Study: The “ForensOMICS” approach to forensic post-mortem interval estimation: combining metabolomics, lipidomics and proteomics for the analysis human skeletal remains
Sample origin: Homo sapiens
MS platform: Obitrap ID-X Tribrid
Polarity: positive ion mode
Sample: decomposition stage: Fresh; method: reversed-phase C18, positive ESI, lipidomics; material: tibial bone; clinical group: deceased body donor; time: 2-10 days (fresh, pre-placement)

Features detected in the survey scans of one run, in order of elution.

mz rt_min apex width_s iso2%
364.3423 6.69 6.6e5 7 -
568.4006 6.69 4.9e5 18 -
638.9726 6.69 4.6e5 23 -
786.6434 6.69 4.0e5 11 -
527.9043 6.70 1.1e6 24 -
832.6657 6.70 8.4e5 7 -
592.4191 6.70 6.9e5 24 -
436.3636 6.70 4.5e5 12 -
452.3220 6.70 3.5e5 12 -
395.3566 6.70 3.4e5 11 -
594.4449 6.74 1.2e6 40 -
804.6354 6.74 4.7e5 11 -
583.4098 6.74 3.7e5 21 -
646.6131 6.74 3.3e5 8 -
717.5902 6.77 1.3e6 6 -
532.4698 6.77 1.2e6 6 -
610.5763 6.77 1.0e6 6 -
813.6633 6.80 3.5e5 11 -
1050.8486 6.80 3.4e5 7 -
1048.8366 6.80 3.2e5 11 -
727.5719 6.81 1.8e6 5 -
826.6745 6.81 1.8e6 11 15
652.4487 6.81 1.2e6 4 -
700.5709 6.81 1.2e6 4 -
948.7171 6.81 1.1e6 12 -
853.6941 6.81 1.0e6 24 -
904.6916 6.81 1.0e6 40 -
559.4382 6.81 6.6e5 4 -
604.4967 6.81 6.5e5 4 -
890.7059 6.81 6.2e5 14 -
920.6861 6.81 6.2e5 8 -
803.5998 6.81 5.7e5 9 -
1169.8516 6.81 5.6e5 5 -
771.0507 6.81 5.5e5 4 -
878.7067 6.81 5.3e5 7 -
716.5515 6.81 4.8e5 15 -
829.6150 6.81 4.8e5 14 -
922.6680 6.81 4.4e5 4 -
822.6815 6.81 4.0e5 12 -
888.6913 6.81 4.0e5 8 -
784.6281 6.81 3.4e5 10 -
877.6620 6.81 3.1e5 10 -
598.4524 6.81 3.1e5 48 -
631.4957 6.82 1.7e6 4 -
563.0685 6.82 1.0e6 4 -
586.4383 6.82 1.0e6 4 -
510.4363 6.82 7.3e5 21 -
799.6476 6.82 5.7e5 9 -
607.7639 6.82 3.9e5 7 -
607.3911 6.82 3.2e5 4 -
916.7221 6.83 7.8e5 13 -
524.3744 6.83 6.2e5 11 -
558.4854 6.87 1.2e6 6 12
852.6903 6.90 1.7e6 23 -
720.5536 6.90 4.6e5 6 -
538.5103 6.90 4.3e5 6 -
682.9989 6.93 5.1e5 22 -
680.5821 6.94 8.3e5 10 -
563.4030 6.94 7.4e5 12 -
787.6047 6.94 4.0e5 10 -
921.6869 6.94 3.2e5 41 -
810.6800 6.95 1.6e6 9 -
739.5725 6.95 7.7e5 6 -
963.6881 6.95 3.9e5 12 -
766.5746 6.95 3.5e5 5 -
480.4262 6.95 3.1e5 19 -
782.6495 6.96 9.4e5 10 -
612.4269 6.96 3.9e5 36 -
660.5170 6.96 3.2e5 26 -
563.7374 6.97 4.8e5 14 -
998.2876 6.98 1.4e6 5 72
579.9277 6.98 1.4e6 31 -
483.3763 6.98 8.4e5 27 -
510.4003 6.98 4.6e5 17 -
568.7346 6.98 4.6e5 17 -
422.3483 6.98 4.5e5 32 -
658.4745 6.98 4.5e5 26 -
469.3611 6.98 4.1e5 8 -
598.4522 6.98 3.7e5 59 -
594.9465 6.98 3.3e5 12 -
986.7640 6.99 1.1e6 26 -
1027.3191 6.99 7.9e5 5 56
1026.3183 6.99 7.2e5 5 -
533.7179 6.99 7.0e5 21 -
554.4624 6.99 4.1e5 13 -
488.3591 6.99 3.4e5 47 -
539.7179 6.99 3.2e5 11 -
464.3737 6.99 5.5e5 13 -
505.3901 7.00 1.2e6 37 -
513.8889 7.00 5.6e5 13 -
524.3748 7.00 5.4e5 13 -
651.1213 7.00 3.7e5 14 -
392.3742 7.00 3.1e5 18 -
836.6960 7.01 1.3e6 9 -
378.3585 7.03 1.1e6 14 -
708.5114 7.03 1.1e6 15 -
577.7438 7.03 8.4e5 10 -
505.8913 7.03 8.1e5 30 -
534.0524 7.03 7.6e5 27 -
660.9861 7.03 7.0e5 7 -
902.6275 7.03 4.3e5 5 -
813.6201 7.03 4.3e5 9 -
835.6845 7.03 4.1e5 12 -
558.4165 7.03 4.1e5 13 -
438.3429 7.03 3.7e5 53 -
436.4000 7.03 3.4e5 27 -
808.6652 7.06 1.6e6 13 -
422.3845 7.06 1.2e6 36 -
408.3688 7.06 8.4e5 38 -
510.4365 7.06 7.8e5 14 -
901.6245 7.06 6.1e5 5 -
709.5148 7.06 5.5e5 13 -
593.0881 7.06 4.7e5 12 -
480.3898 7.06 3.4e5 13 -
497.4247 7.06 3.2e5 13 -
638.4712 7.07 1.4e6 38 -
970.7659 7.07 1.4e6 7 -
731.6057 7.07 1.1e6 7 -
621.7699 7.07 6.8e5 12 -
974.7985 7.07 6.3e5 6 -
1022.7838 7.07 6.2e5 13 -
716.5154 7.07 5.9e5 18 -
1009.8090 7.07 5.5e5 13 -
947.6934 7.07 5.3e5 5 -
554.0591 7.07 4.7e5 30 -
773.6187 7.07 4.6e5 21 -
622.4399 7.07 3.9e5 13 -
682.5969 7.07 3.9e5 9 -
580.4933 7.07 3.6e5 10 -
583.4100 7.07 3.3e5 17 -
598.0855 7.07 3.3e5 14 -
646.9705 7.07 3.2e5 10 -
392.3377 7.07 3.2e5 12 -
746.5255 7.07 3.1e5 28 -
743.6064 7.10 4.7e5 5 -
558.4854 7.10 4.0e5 7 -
562.5187 7.10 3.8e5 5 -
584.5009 7.10 3.7e5 5 -
512.5036 7.11 6.6e5 5 -
1024.7987 7.11 4.0e5 10 -
606.5089 7.13 2.0e6 6 -
942.7378 7.13 1.9e6 9 -
611.4640 7.13 1.7e6 6 -
952.7427 7.13 1.7e6 10 -
982.7885 7.13 1.6e6 11 -
910.7279 7.13 1.6e6 10 -
1012.7990 7.13 1.2e6 8 -
976.7433 7.13 1.1e6 9 -
958.7328 7.13 1.1e6 10 -
768.5913 7.13 9.9e5 9 -
882.7010 7.13 8.7e5 7 -
956.7730 7.13 8.4e5 9 -
955.7639 7.13 8.3e5 9 -
866.7061 7.13 8.1e5 12 -
806.6499 7.13 8.0e5 14 -
997.7730 7.13 7.5e5 8 -
950.7257 7.13 7.3e5 11 -
968.7351 7.13 7.2e5 10 -
984.7447 7.13 6.4e5 7 -
795.6110 7.13 6.2e5 6 -
932.7168 7.13 6.2e5 9 -
840.6901 7.13 5.3e5 14 -
812.6592 7.13 5.2e5 12 -
784.6287 7.13 5.0e5 10 -
1010.8195 7.13 4.7e5 13 -
534.4856 7.13 4.4e5 5 -
820.6290 7.13 4.0e5 7 -
677.5325 7.13 4.0e5 5 -
940.7757 7.13 3.9e5 12 -
1000.7374 7.13 3.5e5 4 -
771.6155 7.13 3.5e5 5 -
865.6940 7.13 3.3e5 10 -
990.7240 7.13 3.3e5 4 -
369.3520 7.14 1.8e6 7 -
995.7564 7.14 6.6e5 10 -
818.2784 7.14 5.1e5 5 -
842.6689 7.14 4.5e5 7 -
820.2775 7.14 3.2e5 5 -
1010.7465 7.14 3.1e5 5 -
445.3678 7.15 3.3e5 6 -
672.5770 7.16 6.9e5 6 -
782.6127 7.16 3.9e5 11 -
700.6082 7.16 3.5e5 10 -
742.5743 7.17 1.7e6 6 -
996.7687 7.17 1.2e6 9 -
954.7589 7.17 1.2e6 10 -
994.7528 7.17 1.2e6 10 -
703.5750 7.17 1.1e6 10 -
794.6073 7.17 1.1e6 7 -
796.6280 7.17 9.0e5 12 -
953.7465 7.17 8.9e5 11 -
939.7656 7.17 8.0e5 12 -
633.5062 7.17 7.9e5 6 -
1013.8024 7.17 7.8e5 8 -
629.5540 7.17 7.6e5 7 -
983.7930 7.17 7.3e5 11 -
977.7454 7.17 6.5e5 10 -
523.3758 7.17 5.2e5 3 -
1002.7589 7.17 4.6e5 13 -
585.4421 7.17 4.3e5 7 -
